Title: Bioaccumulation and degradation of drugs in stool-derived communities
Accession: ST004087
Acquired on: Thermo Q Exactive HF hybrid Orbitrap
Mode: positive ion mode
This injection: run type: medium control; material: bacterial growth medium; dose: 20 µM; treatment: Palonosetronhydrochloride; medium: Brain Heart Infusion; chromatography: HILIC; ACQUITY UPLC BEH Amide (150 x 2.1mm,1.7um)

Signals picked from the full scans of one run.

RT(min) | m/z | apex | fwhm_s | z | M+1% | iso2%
2.39 | 249.1269 | 4.3e6 | 3 | - | - | -
2.40 | 236.1622 | 2.4e6 | 2 | - | - | -
2.40 | 118.4492 | 1.8e6 | 3 | - | - | -
2.40 | 302.5222 | 1.2e6 | 4 | - | - | -
2.41 | 462.3038 | 3.7e6 | 2 | - | - | -
2.41 | 443.2867 | 3.4e6 | 2 | - | - | -
2.41 | 257.1476 | 3.2e6 | 2 | - | - | -
2.41 | 140.0683 | 2.1e6 | 3 | - | - | -
2.41 | 821.4401 | 2.1e6 | 3 | - | - | -
2.41 | 117.7255 | 1.4e6 | 3 | - | - | -
2.41 | 417.2713 | 9.3e5 | 2 | - | - | -
2.42 | 70.0656 | 2.9e6 | 2 | - | - | -
2.42 | 97.0764 | 1.5e6 | 2 | - | - | -
2.42 | 614.3063 | 1.4e6 | 2 | - | - | -
2.42 | 405.2709 | 1.3e6 | 2 | - | - | -
2.43 | 326.1477 | 4.1e6 | 2 | - | - | -
2.43 | 292.1657 | 3.5e6 | 2 | - | - | -
2.43 | 62.0606 | 3.4e6 | 2 | - | - | -
2.43 | 300.1918 | 2.7e6 | 2 | - | - | -
2.43 | 181.0972 | 1.9e6 | 3 | - | - | -
2.43 | 652.3673 | 9.7e5 | 2 | - | - | -
2.43 | 600.2467 | 3.1e6 | 2 | - | - | -
2.43 | 224.1395 | 2.6e6 | 2 | - | - | -
2.43 | 673.2958 | 2.6e6 | 2 | - | - | -
2.43 | 510.3289 | 2.0e6 | 2 | - | - | -
2.43 | 389.2395 | 1.9e6 | 2 | - | - | -
2.43 | 243.1090 | 1.6e6 | 4 | - | - | -
2.43 | 284.1971 | 1.3e6 | 2 | - | - | -
2.43 | 64.0381 | 1.2e6 | 2 | - | - | -
2.43 | 371.2291 | 1.1e6 | 2 | - | - | -
2.43 | 415.2550 | 6.9e5 | 5 | - | - | -
2.43 | 378.2146 | 6.7e5 | 2 | - | - | -
2.44 | 276.1345 | 3.0e6 | 2 | - | - | -
2.44 | 805.3912 | 2.4e6 | 2 | 1 | 53 | -
2.44 | 518.2648 | 1.9e6 | 2 | - | - | -
2.44 | 254.1612 | 1.8e6 | 2 | - | - | -
2.44 | 450.2448 | 1.5e6 | 2 | - | - | -
2.44 | 554.3334 | 1.4e6 | 2 | - | - | -
2.44 | 145.0973 | 1.2e6 | 2 | - | - | -
2.44 | 610.3562 | 1.1e6 | 2 | - | - | -
2.44 | 100.0760 | 1.1e6 | 3 | - | - | -
2.44 | 345.2133 | 1.1e6 | 4 | - | - | -
2.44 | 148.0428 | 8.6e5 | 2 | - | - | -
2.44 | 93.1594 | 5.5e5 | 1 | - | - | -
2.45 | 102.0553 | 4.6e6 | 2 | - | - | -
2.45 | 747.3383 | 3.1e6 | 2 | - | - | -
2.45 | 417.2136 | 2.2e6 | 2 | 1 | 15 | -
2.45 | 553.3347 | 2.2e6 | 4 | - | - | -
2.45 | 146.0812 | 2.1e6 | 2 | - | - | -
2.45 | 242.1136 | 1.8e6 | 2 | - | - | -
2.45 | 61.0114 | 1.4e6 | 1 | - | - | -
2.45 | 87.0267 | 1.3e6 | 2 | - | - | -
2.45 | 157.1022 | 1.2e6 | 2 | - | - | -
2.45 | 401.2874 | 1.1e6 | 2 | - | - | -
2.45 | 486.2927 | 1.1e6 | 2 | - | - | -
2.45 | 241.1549 | 9.0e5 | 3 | - | - | -
2.45 | 314.2077 | 8.0e5 | 2 | - | - | -
2.45 | 238.1551 | 7.4e5 | 2 | - | - | -
2.45 | 200.1646 | 7.1e5 | 5 | - | - | -
2.45 | 88.1125 | 6.9e5 | 5 | - | - | -
2.45 | 166.0534 | 6.6e5 | 2 | - | - | -
2.45 | 473.2978 | 5.9e5 | 2 | - | - | -
2.45 | 330.2140 | 4.7e5 | 3 | - | - | -
2.45 | 657.2471 | 3.7e5 | 2 | - | - | -
2.45 | 195.1606 | 3.3e6 | 2 | - | - | -
2.45 | 796.3649 | 2.2e6 | 2 | 1 | 48 | -
2.45 | 221.0922 | 1.8e6 | 2 | - | - | -
2.45 | 141.0820 | 1.4e6 | 2 | - | - | -
2.45 | 306.1474 | 1.3e6 | 2 | - | - | -
2.45 | 357.1771 | 1.1e6 | 4 | - | - | -
2.45 | 736.9320 | 7.2e5 | 2 | - | - | -
2.45 | 364.1886 | 6.7e5 | 2 | - | - | -
2.45 | 382.2453 | 5.5e5 | 3 | - | - | -
2.45 | 272.1971 | 3.9e5 | 2 | - | - | -
2.45 | 471.3012 | 3.5e5 | 3 | - | - | -
2.46 | 126.1028 | 1.2e6 | 2 | - | - | -
2.46 | 444.2815 | 6.2e5 | 2 | - | - | -
2.46 | 300.2028 | 5.4e5 | 2 | - | - | -
2.46 | 235.1191 | 5.0e5 | 4 | - | - | -
2.46 | 391.2085 | 4.9e5 | 3 | - | - | -
2.46 | 769.4823 | 4.5e5 | 2 | - | - | -
2.46 | 233.1131 | 3.3e5 | 2 | - | - | -
2.47 | 72.4882 | 2.5e6 | 2 | - | - | -
2.47 | 652.9046 | 1.6e6 | 2 | - | - | -
2.47 | 157.0973 | 1.5e6 | 3 | - | - | -
2.47 | 274.1762 | 1.5e6 | 3 | - | - | -
2.47 | 155.0816 | 1.4e6 | 3 | - | - | -
2.47 | 72.4895 | 1.3e6 | 2 | - | - | -
2.47 | 163.0979 | 1.1e6 | 2 | - | - | -
2.47 | 429.2709 | 1.1e6 | 5 | - | - | -
2.47 | 352.1868 | 7.7e5 | 4 | - | - | -
2.47 | 163.1023 | 7.3e5 | 2 | - | - | -
2.47 | 72.5997 | 7.1e5 | 2 | - | - | -
2.47 | 217.1186 | 6.2e5 | 3 | - | - | -
2.47 | 199.1079 | 5.5e5 | 4 | - | - | -
2.47 | 350.1733 | 5.2e5 | 2 | - | - | -
2.47 | 84.2664 | 4.5e5 | 2 | - | - | -
2.47 | 185.0922 | 4.3e5 | 3 | - | - | -
2.47 | 375.2127 | 4.1e5 | 3 | - | - | -
2.47 | 72.6010 | 4.1e5 | 2 | - | - | -
2.47 | 295.1766 | 3.9e5 | 3 | - | - | -
2.47 | 126.0551 | 3.5e5 | 5 | - | - | -
2.47 | 163.3490 | 3.5e5 | 2 | - | - | -
2.47 | 286.1762 | 4.1e6 | 2 | 1 | 13 | -
2.47 | 411.2604 | 3.6e6 | 3 | 1 | 25 | -
2.47 | 378.2025 | 3.4e6 | 4 | 1 | 19 | -
2.47 | 86.0605 | 2.2e6 | 3 | - | - | -
2.47 | 330.2028 | 2.1e6 | 3 | 1 | 17 | -
2.47 | 472.2769 | 1.9e6 | 2 | 1 | 25 | -
2.47 | 270.1562 | 1.7e6 | 3 | - | - | -
2.47 | 449.2400 | 1.6e6 | 3 | - | - | -
2.47 | 357.2134 | 1.2e6 | 3 | - | - | -
2.47 | 103.0869 | 9.7e5 | 3 | - | - | -
2.47 | 289.1395 | 9.6e5 | 2 | - | - | -
2.47 | 201.1234 | 7.7e5 | 3 | - | - | -
2.47 | 198.1238 | 7.5e5 | 2 | - | - | -
2.47 | 359.2292 | 6.9e5 | 3 | - | - | -
2.47 | 377.1924 | 5.4e5 | 3 | - | - | -
2.47 | 254.1138 | 5.1e5 | 3 | - | - | -
2.47 | 229.1185 | 4.6e5 | 2 | - | - | -
2.47 | 385.2085 | 4.5e5 | 2 | - | - | -
2.47 | 167.0817 | 4.4e5 | 3 | - | - | -
2.47 | 130.0501 | 4.3e5 | 3 | - | - | -
2.47 | 263.1716 | 4.2e5 | 2 | - | - | -
2.47 | 288.6789 | 4.0e5 | 2 | - | - | -
2.47 | 525.3043 | 3.8e5 | 2 | - | - | -
2.47 | 289.1173 | 3.5e5 | 3 | - | - | -
2.48 | 330.0600 | 4.6e6 | 2 | 1 | 11 | -
2.48 | 130.0864 | 3.0e6 | 2 | 1 | 7 | -
2.48 | 181.0972 | 2.7e6 | 3 | - | - | -
2.48 | 546.2926 | 1.7e6 | 2 | 1 | 32 | -
2.48 | 187.1078 | 1.7e6 | 2 | - | - | -
2.48 | 245.1499 | 1.6e6 | 2 | - | - | -
2.48 | 698.4087 | 1.4e6 | 3 | 1 | 35 | -
2.48 | 373.2448 | 1.3e6 | 4 | - | - | -
2.48 | 367.1502 | 1.3e6 | 2 | - | - | -
2.48 | 141.0659 | 1.1e6 | 2 | - | - | -
2.48 | 84.0812 | 1.0e6 | 3 | - | - | -
2.48 | 365.1921 | 9.9e5 | 3 | - | - | -
2.48 | 158.0813 | 8.9e5 | 3 | - | - | -
2.48 | 620.2737 | 7.5e5 | 3 | - | - | -
2.48 | 302.2076 | 6.4e5 | 4 | - | - | -
2.48 | 147.0895 | 6.0e5 | 2 | - | - | -
2.48 | 226.0824 | 5.1e5 | 3 | - | - | -
2.48 | 238.1075 | 5.0e5 | 2 | - | - | -
2.48 | 176.0918 | 4.2e5 | 3 | - | - | -
2.48 | 118.5973 | 4.1e5 | 2 | - | - | -
2.48 | 375.2244 | 3.5e5 | 3 | - | - | -
2.48 | 506.2979 | 3.3e5 | 2 | - | - | -
2.48 | 226.1187 | 3.3e5 | 2 | - | - | -
2.49 | 686.3990 | 4.2e6 | 2 | 1 | 40 | 6
2.49 | 659.3404 | 4.2e6 | 2 | 1 | 35 | 8
2.49 | 433.2423 | 2.9e6 | 1 | 1 | 22 | -
2.49 | 245.1609 | 2.4e6 | 2 | 1 | 14 | -
2.49 | 780.3905 | 2.3e6 | 3 | 1 | 36 | -
2.49 | 245.1245 | 1.8e6 | 2 | - | - | -
2.49 | 328.1394 | 1.4e6 | 3 | - | - | -
2.49 | 310.1741 | 1.4e6 | 2 | - | - | -
2.49 | 568.2743 | 1.3e6 | 1 | - | - | -
2.49 | 262.1187 | 1.2e6 | 2 | - | - | -
2.49 | 354.2001 | 1.2e6 | 3 | - | - | -
2.49 | 122.0636 | 8.6e5 | 2 | - | - | -
2.49 | 105.0372 | 7.0e5 | 2 | - | - | -
2.49 | 156.0769 | 6.9e5 | 2 | - | - | -
2.49 | 224.1757 | 6.7e5 | 2 | - | - | -
2.49 | 720.3903 | 6.6e5 | 2 | - | - | -
2.49 | 74.9306 | 5.1e5 | 2 | - | - | -
2.49 | 407.2277 | 5.0e5 | 3 | - | - | -
2.49 | 316.1506 | 4.1e5 | 4 | - | - | -
2.49 | 270.1814 | 3.8e5 | 2 | - | - | -
2.49 | 225.1211 | 4.2e6 | 2 | 1 | 10 | -
2.49 | 681.3221 | 2.1e6 | 2 | 1 | 38 | -
2.49 | 551.3000 | 2.0e6 | 3 | 2 | 60 | -
2.49 | 708.3809 | 1.5e6 | 2 | 1 | 39 | -
2.49 | 573.2818 | 1.5e6 | 3 | 2 | 63 | -
2.49 | 183.1130 | 1.1e6 | 2 | - | - | -
2.49 | 89.0714 | 1.1e6 | 2 | - | - | -
2.49 | 555.2451 | 6.1e5 | 6 | - | - | -
2.49 | 588.3038 | 4.6e5 | 2 | - | - | -
2.49 | 137.0686 | 3.7e5 | 4 | - | - | -
2.49 | 201.1368 | 3.3e5 | 2 | - | - | -
2.50 | 243.1341 | 1.8e6 | 3 | - | - | -
2.50 | 607.2754 | 1.3e6 | 2 | 1 | 32 | -
2.50 | 181.0585 | 7.7e5 | 2 | - | - | -
2.50 | 134.1127 | 6.8e5 | 2 | - | - | -
2.50 | 562.7927 | 4.9e5 | 3 | - | - | -
2.50 | 194.0224 | 4.3e5 | 2 | - | - | -
2.51 | 247.1031 | 1.9e6 | 4 | - | - | -
2.51 | 525.2672 | 1.4e6 | 3 | 1 | 35 | -
2.51 | 124.0871 | 1.4e6 | 3 | - | - | -
2.51 | 315.0904 | 1.1e6 | 3 | - | - | -
2.51 | 641.2698 | 9.7e5 | 2 | 2 | 57 | -
2.51 | 350.1214 | 8.4e5 | 3 | - | - | -
2.51 | 259.1032 | 8.2e5 | 3 | - | - | -
2.51 | 267.0718 | 7.3e5 | 2 | - | - | -
2.51 | 245.0898 | 7.3e5 | 3 | - | - | -
2.51 | 383.0780 | 5.9e5 | 3 | - | - | -
2.51 | 165.0136 | 5.8e5 | 4 | - | - | -
2.51 | 675.2630 | 5.5e5 | 2 | 2 | 69 | -
2.51 | 798.3513 | 4.1e5 | 2 | - | - | -
2.51 | 327.0908 | 4.0e5 | 3 | - | - | -
2.51 | 455.2256 | 3.5e5 | 2 | - | - | -
2.51 | 245.0511 | 3.1e6 | 2 | - | - | -
2.51 | 313.0383 | 2.0e6 | 2 | - | - | -
2.51 | 381.0260 | 1.5e6 | 2 | - | - | -
2.51 | 634.8764 | 1.5e6 | 3 | - | - | -
2.51 | 547.2489 | 1.4e6 | 3 | 1 | 24 | -
2.51 | 73.0846 | 1.1e6 | 1 | - | - | -
2.51 | 165.0547 | 1.0e6 | 2 | - | - | -
2.51 | 770.8511 | 7.9e5 | 3 | - | - | -
2.51 | 838.8386 | 7.7e5 | 2 | - | - | -
2.51 | 201.0872 | 6.9e5 | 2 | - | - | -
2.51 | 709.2570 | 6.5e5 | 2 | - | - | -
2.51 | 497.9949 | 5.7e5 | 2 | - | - | -
2.51 | 703.3045 | 5.6e5 | 4 | - | - | -
2.51 | 569.2314 | 4.5e5 | 3 | - | - | -
2.51 | 449.0132 | 4.0e5 | 2 | - | - | -
2.51 | 307.0837 | 4.0e5 | 2 | - | - | -
2.51 | 300.9884 | 3.5e5 | 3 | - | - | -
2.51 | 637.2185 | 3.4e5 | 2 | - | - | -
2.52 | 434.0001 | 4.4e6 | 2 | 1 | 11 | -
2.52 | 498.9016 | 4.0e6 | 3 | 1 | 8 | -
2.52 | 362.0201 | 3.7e6 | 2 | 1 | 13 | -
2.52 | 294.0326 | 2.1e6 | 2 | - | - | -
2.52 | 185.1149 | 1.9e6 | 4 | - | - | -
2.52 | 702.8641 | 1.2e6 | 3 | - | - | -
2.52 | 301.1107 | 1.1e6 | 2 | - | - | -
2.52 | 637.9625 | 1.0e6 | 2 | - | - | -
2.52 | 136.0758 | 9.9e5 | 3 | - | - | -
2.52 | 430.0077 | 9.6e5 | 2 | - | - | -
2.52 | 437.0863 | 7.7e5 | 2 | - | - | -
2.52 | 215.1270 | 6.0e5 | 3 | - | - | -
2.52 | 369.0988 | 6.0e5 | 2 | - | - | -
2.52 | 705.9501 | 5.8e5 | 3 | - | - | -
2.52 | 384.1128 | 4.0e5 | 6 | - | - | -
2.52 | 236.1120 | 3.9e5 | 2 | - | - | -
2.53 | 87.0444 | 3.5e6 | 1 | - | - | -
2.53 | 86.0604 | 3.1e6 | 1 | - | - | -
2.53 | 501.9878 | 3.0e6 | 2 | - | - | -
2.53 | 566.8890 | 2.4e6 | 3 | - | - | -
2.53 | 569.9752 | 1.7e6 | 2 | - | - | -
2.53 | 236.0716 | 1.5e6 | 4 | - | - | -
2.53 | 176.0659 | 1.1e6 | 3 | - | - | -
2.53 | 170.1004 | 1.0e6 | 2 | - | - | -
2.53 | 119.0836 | 9.5e5 | 3 | - | - | -
2.53 | 132.0034 | 7.3e5 | 3 | - | - | -
2.53 | 573.0615 | 6.3e5 | 2 | - | - | -
2.53 | 505.0740 | 5.9e5 | 2 | - | - | -
2.53 | 203.0768 | 4.7e5 | 2 | - | - | -
2.53 | 163.0473 | 3.5e5 | 2 | - | - | -
2.53 | 146.1176 | 4.1e6 | 3 | 1 | 9 | -
2.53 | 126.1367 | 3.7e6 | 3 | - | - | -
2.53 | 117.0741 | 2.2e6 | 1 | - | - | -
2.53 | 206.0401 | 7.5e5 | 3 | - | - | -
2.53 | 105.0426 | 5.5e5 | 5 | - | - | -
2.53 | 218.1516 | 5.3e5 | 4 | - | - | -
2.53 | 413.0885 | 4.2e5 | 2 | - | - | -
2.53 | 274.0276 | 3.8e5 | 2 | - | - | -
2.54 | 301.0748 | 2.6e6 | 2 | - | - | -
2.54 | 445.9638 | 1.8e6 | 2 | - | - | -
2.54 | 277.1136 | 1.5e6 | 2 | - | - | -
2.54 | 369.0625 | 1.2e6 | 2 | - | - | -
2.54 | 313.0749 | 8.5e5 | 2 | - | - | -
2.54 | 80.1315 | 7.7e5 | 3 | - | - | -
2.54 | 399.2355 | 7.6e5 | 3 | - | - | -
2.54 | 437.0500 | 7.2e5 | 2 | - | - | -
2.54 | 284.0096 | 7.2e5 | 2 | - | - | -
2.54 | 345.1012 | 7.0e5 | 3 | - | - | -
2.54 | 263.0981 | 6.9e5 | 3 | - | - | -
2.54 | 381.0626 | 6.0e5 | 2 | - | - | -
2.54 | 394.1588 | 5.1e5 | 3 | - | - | -
2.54 | 449.0500 | 4.7e5 | 2 | - | - | -
2.54 | 541.1680 | 4.5e5 | 3 | - | - | -
2.54 | 424.2172 | 4.5e5 | 3 | - | - | -
2.54 | 416.1398 | 4.1e5 | 2 | - | - | -
2.54 | 513.2324 | 3.5e5 | 3 | - | - | -
2.54 | 351.9973 | 3.4e5 | 2 | - | - | -
2.54 | 343.0491 | 3.4e5 | 2 | - | - | -
2.55 | 377.9763 | 3.1e6 | 2 | - | - | -
2.55 | 296.0096 | 2.7e6 | 2 | - | - | -
2.55 | 228.0220 | 2.7e6 | 2 | - | - | -
2.55 | 499.1778 | 1.9e6 | 3 | 1 | 24 | -
2.55 | 180.0744 | 1.5e6 | 2 | - | - | -
2.55 | 497.2045 | 1.5e6 | 3 | 1 | 23 | -
2.55 | 255.1318 | 1.3e6 | 6 | - | - | -
2.55 | 216.0221 | 1.2e6 | 2 | - | - | -
2.55 | 513.9511 | 1.1e6 | 2 | - | - | -
2.55 | 521.1600 | 1.1e6 | 2 | - | - | -
2.55 | 318.2026 | 9.6e5 | 3 | - | - | -
2.55 | 376.1871 | 8.6e5 | 5 | - | - | -
2.55 | 431.9843 | 6.8e5 | 2 | - | - | -
2.55 | 519.1865 | 6.5e5 | 3 | - | - | -
2.55 | 363.9971 | 6.5e5 | 2 | - | - | -
2.55 | 581.9385 | 6.0e5 | 2 | - | - | -
2.55 | 338.1189 | 6.0e5 | 2 | - | - | -
2.55 | 215.0405 | 5.9e5 | 3 | - | - | -
2.55 | 275.0615 | 5.3e5 | 3 | - | - | -
2.55 | 356.1799 | 5.1e5 | 5 | - | - | -
2.55 | 331.0857 | 4.5e5 | 2 | - | - | -
2.55 | 304.1246 | 4.0e5 | 2 | - | - | -
2.55 | 446.1985 | 3.4e5 | 2 | - | - | -
2.55 | 148.0346 | 3.2e6 | 2 | - | - | -
2.55 | 475.2227 | 2.3e6 | 4 | 1 | 23 | -
2.55 | 279.1342 | 1.4e6 | 4 | - | - | -
2.55 | 209.0923 | 8.6e5 | 4 | - | - | -
2.55 | 402.2349 | 7.7e5 | 5 | - | - | -
2.55 | 398.1276 | 4.8e5 | 3 | - | - | -
2.55 | 290.1090 | 4.1e5 | 2 | - | - | -
2.55 | 252.0956 | 3.9e5 | 3 | - | - | -
2.55 | 387.1619 | 3.9e5 | 2 | - | - | -
2.55 | 402.1245 | 3.4e5 | 2 | - | - | -
2.56 | 247.0803 | 2.6e6 | 4 | - | - | -
2.56 | 311.0593 | 1.7e6 | 2 | - | - | -
2.56 | 530.2341 | 1.6e6 | 3 | 1 | 29 | -
2.56 | 272.1608 | 1.1e6 | 3 | - | - | -
2.56 | 225.0348 | 1.1e6 | 3 | - | - | -
2.56 | 393.0259 | 9.5e5 | 2 | - | - | -
2.56 | 249.0848 | 9.3e5 | 4 | - | - | -
2.56 | 523.2005 | 8.0e5 | 2 | - | - | -
2.56 | 491.2504 | 7.6e5 | 3 | - | - | -
2.56 | 379.0468 | 7.2e5 | 2 | - | - | -
2.56 | 296.1585 | 7.0e5 | 4 | - | - | -
2.56 | 271.0403 | 6.6e5 | 3 | - | - | -
2.56 | 382.1956 | 6.2e5 | 4 | - | - | -
2.56 | 299.0593 | 5.8e5 | 2 | - | - | -
2.56 | 173.0922 | 5.6e5 | 4 | - | - | -
2.56 | 461.0134 | 5.1e5 | 2 | - | - | -
2.56 | 338.1693 | 5.1e5 | 4 | - | - | -
2.56 | 536.2696 | 4.8e5 | 3 | - | - | -
2.56 | 340.1848 | 4.7e5 | 3 | - | - | -
2.56 | 528.3032 | 3.8e5 | 3 | - | - | -
2.56 | 266.0750 | 3.6e5 | 3 | - | - | -
2.56 | 150.9979 | 3.4e5 | 2 | - | - | -
2.57 | 184.0946 | 3.4e6 | 3 | - | - | -
2.57 | 325.0385 | 2.5e6 | 2 | - | - | -
2.57 | 227.1028 | 2.4e6 | 2 | 1 | 14 | -
2.57 | 303.0567 | 2.0e6 | 2 | 1 | 16 | -
2.57 | 199.1079 | 1.9e6 | 3 | - | - | -
2.57 | 221.0956 | 1.9e6 | 4 | - | - | -
2.57 | 167.0816 | 1.8e6 | 3 | - | - | -
2.57 | 626.2800 | 1.4e6 | 4 | - | - | -
2.57 | 117.0680 | 1.4e6 | 3 | - | - | -
2.57 | 360.2133 | 1.2e6 | 3 | - | - | -
2.57 | 514.2879 | 9.4e5 | 3 | - | - | -
2.57 | 231.0978 | 8.7e5 | 2 | - | - | -
2.57 | 274.1763 | 8.3e5 | 4 | - | - | -
2.57 | 372.1770 | 7.9e5 | 2 | - | - | -
2.57 | 380.1432 | 7.9e5 | 3 | - | - | -
2.57 | 71.0690 | 7.3e5 | 2 | - | - | -
2.57 | 552.2161 | 6.8e5 | 2 | - | - | -
2.57 | 330.1404 | 6.1e5 | 4 | - | - | -
2.57 | 375.1877 | 4.9e5 | 3 | - | - | -
2.57 | 324.0598 | 4.7e5 | 2 | - | - | -
2.57 | 440.1278 | 4.2e5 | 2 | - | - | -
2.57 | 374.2289 | 3.9e5 | 3 | - | - | -
2.57 | 597.2893 | 3.7e5 | 2 | - | - | -
2.57 | 204.1234 | 3.6e5 | 2 | - | - | -
2.57 | 69.0341 | 3.9e6 | 3 | - | - | -
2.57 | 354.0775 | 2.6e6 | 2 | - | - | -
2.57 | 205.0685 | 2.5e6 | 2 | - | - | -
2.57 | 101.0601 | 2.1e6 | 3 | - | - | -
2.57 | 100.0761 | 2.1e6 | 3 | - | - | -
2.57 | 571.2729 | 1.4e6 | 2 | - | - | -
2.57 | 628.3306 | 1.3e6 | 2 | - | - | -
2.57 | 153.0660 | 1.0e6 | 3 | - | - | -
2.57 | 501.2196 | 9.9e5 | 3 | 1 | 32 | -
2.57 | 138.0527 | 8.6e5 | 2 | - | - | -
2.57 | 445.1930 | 8.5e5 | 3 | - | - | -
2.57 | 126.0221 | 8.3e5 | 2 | - | - | -
2.57 | 418.1459 | 7.8e5 | 2 | - | - | -
2.57 | 68.0500 | 7.5e5 | 2 | - | - | -
2.57 | 593.2544 | 7.2e5 | 2 | - | - | -
2.57 | 143.1181 | 6.9e5 | 3 | - | - | -
2.57 | 105.0680 | 6.1e5 | 3 | - | - | -
2.57 | 405.2126 | 5.7e5 | 2 | - | - | -
2.57 | 243.0776 | 5.7e5 | 4 | - | - | -
2.57 | 429.1981 | 5.2e5 | 3 | - | - | -
2.57 | 572.2940 | 4.7e5 | 2 | - | - | -
2.57 | 328.1504 | 4.6e5 | 2 | - | - | -
2.57 | 258.1089 | 4.2e5 | 2 | - | - | -
2.57 | 318.1486 | 3.7e5 | 3 | - | - | -
2.57 | 264.1082 | 3.5e5 | 2 | - | - | -
2.57 | 163.1099 | 3.5e5 | 2 | - | - | -
2.58 | 316.1369 | 2.3e6 | 4 | - | - | -
2.58 | 274.0913 | 1.7e6 | 2 | - | - | -
2.58 | 327.1167 | 1.4e6 | 2 | - | - | -
2.58 | 358.1612 | 1.3e6 | 3 | - | - | -
2.58 | 277.0900 | 1.1e6 | 2 | - | - | -
2.58 | 477.2376 | 8.9e5 | 2 | - | - | -
2.58 | 326.1694 | 7.4e5 | 4 | - | - | -
2.58 | 518.2461 | 6.9e5 | 3 | - | - | -
2.58 | 80.0500 | 5.9e5 | 5 | - | - | -
2.58 | 358.1975 | 5.2e5 | 5 | - | - | -
2.58 | 117.0769 | 4.9e5 | 3 | - | - | -
2.58 | 244.0929 | 4.7e5 | 3 | - | - | -
2.58 | 254.1613 | 3.3e5 | 3 | - | - | -
2.59 | 312.1533 | 3.5e6 | 2 | - | - | -
2.59 | 229.1185 | 2.5e6 | 3 | - | - | -
2.59 | 371.2292 | 2.4e6 | 2 | 1 | 19 | -
2.59 | 354.1644 | 2.0e6 | 2 | - | - | -
